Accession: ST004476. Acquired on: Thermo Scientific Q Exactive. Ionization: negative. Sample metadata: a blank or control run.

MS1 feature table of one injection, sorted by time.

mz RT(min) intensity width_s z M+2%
181.035 7.12 3.7e4 249 - -
201.020 7.15 5.1e4 158 - -
154.940 7.15 4.1e4 15 - -
118.993 7.15 3.9e4 41 - -
227.005 7.17 4.6e4 88 - -
254.961 7.17 3.7e4 147 - -
236.953 7.17 3.1e4 55 - -
117.004 7.18 7.3e4 5 - -
94.951 7.18 3.9e4 19 - -
95.011 7.18 3.8e4 9 - -
91.030 7.18 8.7e4 7 - -
136.052 7.19 2.4e4 38 - -
135.045 7.20 1.1e5 19 - -
235.953 7.21 1.7e5 61 - -
146.063 7.22 3.1e4 123 - -
124.004 7.23 3.0e4 2 - -
241.125 7.23 2.9e4 13 - -
141.072 7.24 9.2e4 11 - -
157.976 7.24 8.8e4 98 - -
119.078 7.24 3.8e4 4 - -
138.067 7.24 2.1e4 13 - -
119.076 7.25 4.2e4 46 - -
195.087 7.26 8.1e4 13 - -
278.000 7.27 6.7e4 74 - -
117.004 7.28 7.5e4 5 - -
91.030 7.28 7.1e4 3 - -
133.052 7.28 2.3e4 3 - -
227.908 7.29 2.6e4 61 - -
190.072 7.31 3.1e4 67 - -
130.992 7.32 2.3e4 79 - -
111.031 7.32 6.3e4 34 - -
180.038 7.33 5.9e4 131 - -
312.823 7.33 2.3e4 81 - -
140.964 7.34 1.1e5 18 - -
91.030 7.34 7.0e4 4 - -
154.941 7.34 3.9e4 19 - -
186.113 7.34 2.7e4 11 - -
136.016 7.34 2.2e4 19 - -
147.023 7.35 3.5e4 17 - -
124.004 7.35 3.1e4 3 - -
135.045 7.36 1.0e5 2 - -
119.078 7.36 3.5e4 4 - -
331.875 7.37 2.9e4 48 - -
146.910 7.38 3.4e4 8 - -
457.097 7.38 2.6e4 19 - -
149.045 7.38 2.2e4 20 - -
118.993 7.40 4.0e4 28 - -
117.004 7.40 7.5e4 5 - -
124.004 7.40 3.1e4 1 - -
147.023 7.41 3.9e4 13 - -
221.031 7.41 2.5e4 61 - -
140.963 7.43 1.2e5 8 - -
146.908 7.43 4.1e4 26 - -
124.004 7.43 3.6e4 3 - -
112.052 7.44 1.7e5 10 - -
117.004 7.44 7.1e4 3 - -
95.011 7.46 2.4e4 4 - -
119.078 7.47 2.9e4 4 - -
155.065 7.47 2.8e4 4 - -
124.004 7.47 3.0e4 2 - -
310.888 7.49 2.8e4 94 - -
117.004 7.50 7.3e4 3 - -
130.059 7.50 2.4e4 303 - -
395.912 7.50 2.1e4 5 - -
200.023 7.52 7.4e4 89 - -
94.951 7.52 2.8e4 11 - -
91.030 7.53 6.7e4 6 - -
124.004 7.55 3.7e4 2 - -
136.017 7.55 2.2e4 21 - -
140.964 7.56 1.2e5 4 - -
305.056 7.56 4.8e4 24 - -
155.065 7.60 3.3e4 5 - -
154.940 7.61 3.6e4 29 - -
124.004 7.61 3.1e4 3 - -
146.910 7.63 3.7e4 6 - -
117.004 7.64 7.7e4 5 - -
124.004 7.64 3.5e4 3 - -
376.906 7.65 2.6e4 91 - -
124.004 7.67 3.1e4 4 - -
334.922 7.67 2.2e4 22 - -
91.030 7.69 6.6e4 8 - -
91.030 7.73 7.3e4 3 - -
178.062 7.73 2.3e4 31 - -
117.004 7.76 7.9e4 6 - -
124.004 7.77 2.9e4 4 - -
156.912 7.78 2.5e4 25 - -
91.030 7.78 6.3e4 4 - -
247.990 7.78 2.5e4 57 - -
154.941 7.79 3.2e4 16 - -
197.043 7.80 6.3e4 40 - -
94.951 7.80 2.4e4 16 - -
180.030 7.81 2.5e4 146 - -
124.004 7.84 3.2e4 8 - -
146.910 7.87 4.2e4 17 - -
147.024 7.89 4.4e4 22 - -
155.065 7.89 3.2e4 14 - -
95.011 7.89 2.5e4 13 - -
119.061 7.89 2.2e4 12 - -
91.030 7.90 6.2e4 3 - -
119.077 7.91 4.1e4 4 - -
